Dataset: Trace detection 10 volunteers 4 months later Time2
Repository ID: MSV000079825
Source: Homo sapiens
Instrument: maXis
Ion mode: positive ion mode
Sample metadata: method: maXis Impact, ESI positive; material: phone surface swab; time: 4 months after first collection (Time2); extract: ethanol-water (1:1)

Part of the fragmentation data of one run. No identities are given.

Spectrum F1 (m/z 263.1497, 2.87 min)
m/z	Intensity
111.0434	52
155.0764	43
156.0773	32
173.0831	100
174.0869	26
193.1196	25
207.1385	24
218.0983	28
222.9362	25
240.1156	25
243.1226	33
245.1002	25
245.1387	65
253.1003	29

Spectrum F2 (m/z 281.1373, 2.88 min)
m/z	Intensity
80.0245	53
93.0778	42
110.9782	42
112.0903	52
123.0425	100
173.0805	64
175.0786	50
178.0325	44
181.0806	49
245.1289	50
262.1174	50
265.1374	66
269.0777	50
281.1371	84

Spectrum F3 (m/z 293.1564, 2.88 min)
m/z	Intensity
109.1013	47
155.1053	63
166.0883	48
173.1128	47
179.1042	55
182.0794	48
183.0705	49
207.0653	47
218.0925	53
219.1231	52
250.1234	49
255.9706	47
275.1148	58
275.1432	100

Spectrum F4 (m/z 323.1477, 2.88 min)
m/z	Intensity
112.1153	12
125.0979	14
139.0354	12
150.0666	12
193.0854	13
198.0712	12
243.1257	13
265.1103	14
276.0762	12
277.1188	12
287.1268	15
290.0750	13
307.2008	12
323.1443	100

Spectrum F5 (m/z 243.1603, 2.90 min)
m/z	Intensity
91.0613	59
125.0958	59
143.1065	82
147.0778	57
168.1155	60
179.1139	87
183.1001	100
189.0946	80
190.0921	59
199.0836	59
207.0995	62
213.1188	65
218.0160	56
225.1465	60

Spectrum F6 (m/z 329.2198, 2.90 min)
m/z	Intensity
115.0864	18
151.0762	17
155.1055	19
175.1201	22
189.0480	22
287.1313	17
290.0919	20
293.1200	16
293.2165	14
295.1966	15
302.1015	20
311.1030	16
313.1491	18
329.2174	100

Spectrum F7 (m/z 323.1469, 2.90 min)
m/z	Intensity
107.0777	25
129.0915	24
139.0307	24
181.0500	33
181.0833	24
185.1065	26
199.0695	25
265.0836	24
281.0753	24
282.0605	33
303.1019	33
305.1289	65
312.0879	26
323.1450	100

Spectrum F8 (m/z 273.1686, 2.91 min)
m/z	Intensity
86.0315	18
123.0451	15
127.0734	17
145.1006	16
171.1222	17
181.0521	17
182.0782	17
210.0271	17
227.1248	18
233.1448	22
242.0810	16
257.1842	18
263.0760	17
273.1686	100

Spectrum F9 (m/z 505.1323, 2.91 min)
m/z	Intensity
133.0999	11
162.0656	12
177.1688	15
191.1425	20
209.1552	28
233.1509	12
247.0952	17
262.1174	12
263.1161	12
265.1050	15
267.1582	16
431.1840	12
488.2080	21
505.1303	100

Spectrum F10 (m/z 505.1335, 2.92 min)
m/z	Intensity
133.1025	22
137.0944	27
172.1339	11
179.8908	10
181.0492	16
191.1427	14
209.1514	40
210.1580	10
261.1069	13
265.1367	15
325.0760	10
371.2108	13
503.1493	10
505.1317	100

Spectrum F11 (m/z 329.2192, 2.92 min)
m/z	Intensity
99.0460	20
137.0581	49
144.0908	21
151.0765	35
155.1034	25
178.0776	24
237.0899	21
273.1049	22
287.1296	26
298.1159	20
311.0905	29
311.1797	24
313.1471	42
329.2178	100

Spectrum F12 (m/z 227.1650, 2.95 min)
m/z	Intensity
109.1009	100
121.1012	39
123.0828	54
127.1113	93
139.9850	37
143.9581	60
149.1336	48
151.1110	47
161.9870	41
191.1387	64
192.0479	43
209.1547	53
215.0872	39
227.1673	76

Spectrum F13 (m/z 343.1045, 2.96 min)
m/z	Intensity
97.0308	9
123.0474	6
145.0504	8
163.0781	5
165.0547	6
181.0501	100
182.0525	12
199.0591	8
199.1005	5
267.1598	6
297.1072	8
317.1022	6
325.0946	18
343.0999	11

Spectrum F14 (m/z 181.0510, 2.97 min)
m/z	Intensity
86.0334	7
97.9695	7
138.0319	8
138.0565	8
139.0542	8
153.0566	13
155.0789	8
159.0743	9
159.9690	7
162.0605	9
164.0351	7
169.0665	9
171.0754	7
181.0502	100

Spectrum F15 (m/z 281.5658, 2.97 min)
m/z	Intensity
123.0451	43
125.0979	48
127.1183	63
153.0877	49
163.9790	41
181.0524	100
189.0344	40
201.0180	41
213.0972	43
245.1520	58
247.1327	41
270.0520	79
270.0939	41
279.0649	40

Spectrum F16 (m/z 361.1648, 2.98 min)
m/z	Intensity
82.0868	46
137.0665	45
166.0909	46
176.0834	47
227.0828	49
250.1422	52
253.1288	48
313.1006	71
320.0754	60
331.6540	51
346.0360	47
359.1650	86
359.1979	51
361.1689	100

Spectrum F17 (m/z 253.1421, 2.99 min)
m/z	Intensity
126.1262	16
149.0979	30
151.0337	15
151.0532	18
157.1304	15
176.0782	15
184.0845	15
200.1212	19
203.0685	16
218.0808	15
231.1099	23
237.1183	15
237.1503	17
253.1413	100

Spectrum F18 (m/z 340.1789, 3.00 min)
m/z	Intensity
146.0901	11
166.0858	10
177.1263	12
181.0493	16
183.0706	10
191.0565	10
209.0535	9
223.1325	9
258.0894	16
297.1088	10
315.0607	9
338.1260	11
338.1720	12
340.1776	100

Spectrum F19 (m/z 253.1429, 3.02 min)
m/z	Intensity
93.0721	39
123.0518	39
147.0756	33
153.0878	29
155.0145	30
161.0563	29
171.1171	32
192.1116	32
195.0244	29
207.0985	31
211.0668	36
213.0637	31
225.0750	30
253.1420	100

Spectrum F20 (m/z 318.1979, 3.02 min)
m/z	Intensity
141.0728	42
141.1035	50
177.1043	61
180.1098	41
181.0489	86
217.0944	41
226.0524	50
229.1841	41
242.1492	41
265.1680	100
282.1843	43
293.0759	50
316.1178	41
316.6701	42

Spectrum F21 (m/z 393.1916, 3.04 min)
m/z	Intensity
124.0805	9
149.0227	7
192.0618	8
210.9945	7
211.1361	7
253.0718	7
259.0493	8
264.1276	7
313.6808	10
319.1126	8
334.1377	7
370.1689	7
370.6715	9
393.1884	100

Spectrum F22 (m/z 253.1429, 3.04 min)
m/z	Intensity
114.0667	25
129.0553	24
139.9545	25
149.0589	21
194.9688	25
199.0331	31
199.1342	25
210.1108	21
212.0944	27
214.0553	26
217.0943	23
217.1295	26
251.1158	21
253.1437	100

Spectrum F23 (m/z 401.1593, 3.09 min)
m/z	Intensity
167.0727	57
206.0943	42
217.0875	63
220.0838	54
260.0876	52
288.1731	45
315.0899	45
319.0956	46
351.1140	82
371.1500	56
383.1876	43
393.7065	44
394.7135	46
401.1578	100

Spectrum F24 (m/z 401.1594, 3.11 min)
m/z	Intensity
167.0713	65
186.0663	47
217.0840	60
247.0945	34
248.0920	58
330.1136	42
351.1250	44
371.1406	40
373.1548	38
383.1487	100
383.1750	31
399.1948	39
399.2283	31
401.1588	81

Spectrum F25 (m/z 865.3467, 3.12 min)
m/z	Intensity
283.1494	13
285.1287	64
324.0865	12
440.1359	11
441.1493	10
469.2314	10
510.1494	11
551.6786	10
575.6711	11
603.1326	10
603.2046	100
604.2127	28
605.2072	11
863.4753	16

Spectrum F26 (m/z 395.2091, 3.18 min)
m/z	Intensity
89.0600	91
109.0681	57
133.0869	66
144.0789	64
166.0891	79
173.0831	60
175.1287	62
207.0996	57
298.1779	55
312.1847	67
375.2184	78
387.1508	58
393.1817	100
393.2152	60

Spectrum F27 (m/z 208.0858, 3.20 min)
m/z	Intensity
97.1030	36
123.0474	36
125.0993	100
127.0734	43
148.0596	41
149.0602	58
163.0756	42
171.0330	37
171.1041	68
173.0647	40
177.0537	63
177.0601	81
194.0834	50
208.0863	46

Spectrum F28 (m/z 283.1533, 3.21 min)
m/z	Intensity
107.0469	13
130.9775	17
147.0829	13
169.0071	13
198.0293	15
217.1003	18
237.0662	13
243.0346	14
261.0414	14
265.1530	13
267.1657	15
267.1942	13
279.0538	23
283.1538	100

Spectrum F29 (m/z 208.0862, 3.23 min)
m/z	Intensity
97.1047	90
107.0863	51
117.0749	47
121.0357	58
125.9832	50
135.0851	51
149.0541	51
149.1271	49
163.1087	52
176.0835	61
183.0733	68
189.1149	55
194.0890	48
208.0832	100

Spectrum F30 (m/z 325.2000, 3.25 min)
m/z	Intensity
95.0970	20
111.1167	17
134.1028	17
175.1397	17
191.1007	19
193.0618	17
197.1174	17
199.0754	18
222.0845	29
267.0187	19
283.0204	18
307.1977	19
323.1851	23
325.2012	100
